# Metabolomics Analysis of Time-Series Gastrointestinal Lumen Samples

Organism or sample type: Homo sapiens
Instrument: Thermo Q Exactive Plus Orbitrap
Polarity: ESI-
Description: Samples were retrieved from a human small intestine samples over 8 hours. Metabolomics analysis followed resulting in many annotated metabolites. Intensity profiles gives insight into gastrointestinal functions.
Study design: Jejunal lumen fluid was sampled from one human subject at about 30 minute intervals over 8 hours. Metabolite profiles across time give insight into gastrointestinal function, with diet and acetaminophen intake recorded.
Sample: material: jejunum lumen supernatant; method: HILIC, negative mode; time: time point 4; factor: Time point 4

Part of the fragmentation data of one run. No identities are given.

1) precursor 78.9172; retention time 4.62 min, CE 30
* [78.9172,100]

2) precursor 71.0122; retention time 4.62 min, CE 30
* [71.0122,100]
* [53.0017,13]
* [68.9965,4]

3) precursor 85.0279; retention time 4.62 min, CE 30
* [55.0172,100]
* [57.0329,41]
* [85.0281,30]

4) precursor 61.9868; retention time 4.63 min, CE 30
* [61.9868,100]

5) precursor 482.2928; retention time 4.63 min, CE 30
* [482.2927,100]
* [53.5873,3]
* [120.5694,1]
* [53.5906,1]

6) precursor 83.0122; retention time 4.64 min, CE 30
* [83.0122,100]
* [55.0173,91]
* [57.3495,9]

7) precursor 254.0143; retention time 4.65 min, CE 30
* [61.9868,100]

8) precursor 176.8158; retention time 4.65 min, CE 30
* [176.8158,100]
* [78.9173,14]
* [59.0122,2]
* [85.0277,1]
* [129.0181,1]

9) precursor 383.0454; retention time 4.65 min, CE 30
* [201.6528,100]
* [166.5965,50]
* [100.6657,49]
* [253.9668,48]
* [73.1991,47]
* [57.3076,45]
* [84.7515,44]

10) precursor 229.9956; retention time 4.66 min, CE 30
* [113.9896,100]
* [100.0106,79]
* [112.0107,58]
* [99.0072,29]
* [112.9865,29]
* [130.0212,28]
* [174.0124,17]
* [111.0072,14]
* [71.0559,11]

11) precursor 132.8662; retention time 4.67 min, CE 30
* [132.8662,100]
* [68.9970,2]
* [62.9988,1]

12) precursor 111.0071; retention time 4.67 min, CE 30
* [83.0122,100]
* [55.0174,33]
* [111.0070,20]

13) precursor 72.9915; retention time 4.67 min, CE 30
* [72.9915,100]
* [73.2857,18]

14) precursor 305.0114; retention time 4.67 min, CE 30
* [112.9840,100]
* [68.9942,32]
* [247.1047,4]
* [158.1776,4]
* [73.0707,4]
* [211.2658,4]

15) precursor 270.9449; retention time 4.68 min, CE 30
* [78.9173,100]
* [270.9434,2]

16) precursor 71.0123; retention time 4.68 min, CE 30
* [71.0123,100]
* [53.0017,14]
* [68.9968,5]
* [60.0763,1]

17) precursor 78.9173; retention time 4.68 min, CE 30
* [78.9173,100]

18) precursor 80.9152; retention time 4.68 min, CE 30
* [80.9152,100]

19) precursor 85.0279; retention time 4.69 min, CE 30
* [55.0175,100]
* [57.0332,35]
* [85.0277,33]

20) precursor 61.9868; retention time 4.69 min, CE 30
* [61.9868,100]

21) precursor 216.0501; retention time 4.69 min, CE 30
* [216.0500,100]
* [134.8637,5]
* [112.0075,1]
* [136.8609,1]
* [58.9098,1]

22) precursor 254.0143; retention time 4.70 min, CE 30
* [61.9868,100]

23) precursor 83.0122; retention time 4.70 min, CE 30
* [55.0174,100]
* [83.0124,87]
* [78.3520,16]

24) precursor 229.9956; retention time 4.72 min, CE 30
* [113.9898,100]
* [100.0103,69]
* [112.0103,62]
* [99.0073,54]
* [130.0209,32]
* [174.0107,19]
* [155.1066,14]

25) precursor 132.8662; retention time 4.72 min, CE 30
* [132.8662,100]
* [104.9730,1]
* [87.4901,1]
* [74.3951,1]
* [88.1339,1]
* [50.9841,1]

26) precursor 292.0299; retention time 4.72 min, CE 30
* [72.9916,100]
* [100.0024,75]
* [116.9265,13]
* [175.9449,12]

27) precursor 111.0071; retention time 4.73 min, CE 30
* [83.0122,100]
* [55.0173,35]
* [111.0071,19]

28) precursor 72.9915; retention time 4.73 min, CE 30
* [72.9915,100]
* [68.3347,15]
* [51.5460,15]
* [69.1757,14]
* [66.8771,14]
* [59.4723,13]
* [64.6669,13]
* [53.8520,13]
* [69.5300,13]
* [64.6708,13]
* [70.6330,12]
* [64.8672,12]
* [50.0842,12]
* [64.3912,12]
* [58.3794,12]
* [61.7339,12]
* [69.0594,11]
* [65.0256,11]
* [57.0611,11]
* [55.9339,11]
* [57.0842,11]
* [60.0285,10]

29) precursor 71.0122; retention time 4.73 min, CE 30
* [71.0122,100]
* [53.0017,11]
* [68.9966,4]
* [68.0666,1]

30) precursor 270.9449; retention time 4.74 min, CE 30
* [78.9173,100]
* [114.8999,4]

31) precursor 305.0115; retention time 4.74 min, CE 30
* [112.9840,100]
* [68.9942,33]
* [222.5138,4]
* [55.4065,3]

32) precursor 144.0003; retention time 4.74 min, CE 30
* [144.0000,100]
* [89.6604,20]
* [141.3244,19]
* [80.1705,18]
* [108.4185,18]

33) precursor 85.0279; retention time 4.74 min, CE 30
* [55.0173,100]
* [85.0279,39]
* [57.9220,23]
* [57.9692,21]

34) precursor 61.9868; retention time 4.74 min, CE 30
* [61.9868,100]

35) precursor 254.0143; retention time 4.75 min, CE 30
* [61.9868,100]

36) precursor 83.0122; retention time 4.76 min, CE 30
* [55.0175,100]
* [83.0122,94]
* [65.2485,19]

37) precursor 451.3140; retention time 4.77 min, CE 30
* [451.3137,100]
* [74.0231,22]
* [76.0273,9]
* [75.0267,6]
* [387.3036,1]
* [251.9625,1]
* [399.7742,1]

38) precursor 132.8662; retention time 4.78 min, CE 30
* [132.8662,100]
* [67.6852,2]
* [54.6379,1]

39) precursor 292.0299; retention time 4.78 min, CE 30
* [100.0024,100]
* [72.9915,91]
* [274.7104,19]
* [83.0951,18]

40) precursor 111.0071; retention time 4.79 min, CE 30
* [83.0121,100]
* [55.0174,37]
* [111.0074,21]
* [65.0176,6]

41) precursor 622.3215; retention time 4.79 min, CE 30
* [448.3049,100]
* [142.9971,25]
* [74.0232,17]
* [173.0076,6]

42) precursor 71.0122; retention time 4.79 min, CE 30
* [71.0122,100]
* [53.0018,13]
* [61.0550,3]
* [50.2747,3]

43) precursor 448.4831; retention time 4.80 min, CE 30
* [74.0231,100]
* [386.3047,8]
* [112.0731,2]

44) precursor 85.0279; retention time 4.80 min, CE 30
* [60.2817,100]
* [58.8621,79]
* [55.0174,74]

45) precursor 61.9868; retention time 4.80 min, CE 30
* [61.9868,100]

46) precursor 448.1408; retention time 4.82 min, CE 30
* [74.0231,100]
* [386.3043,7]
* [112.0730,3]

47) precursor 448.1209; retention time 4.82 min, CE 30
* [74.0231,100]
* [386.3047,7]
* [112.0732,2]

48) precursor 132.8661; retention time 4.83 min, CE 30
* [132.8662,100]
* [128.1921,3]
* [52.6044,3]

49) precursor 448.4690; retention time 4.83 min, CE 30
* [74.0231,100]
* [386.3052,7]
* [112.0730,2]

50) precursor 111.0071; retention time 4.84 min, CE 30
* [83.0123,100]
* [55.0175,17]
* [111.0068,13]
* [79.0131,8]

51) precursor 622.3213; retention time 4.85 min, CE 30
* [448.3051,100]
* [142.9969,20]
* [74.0231,19]
* [173.0076,4]
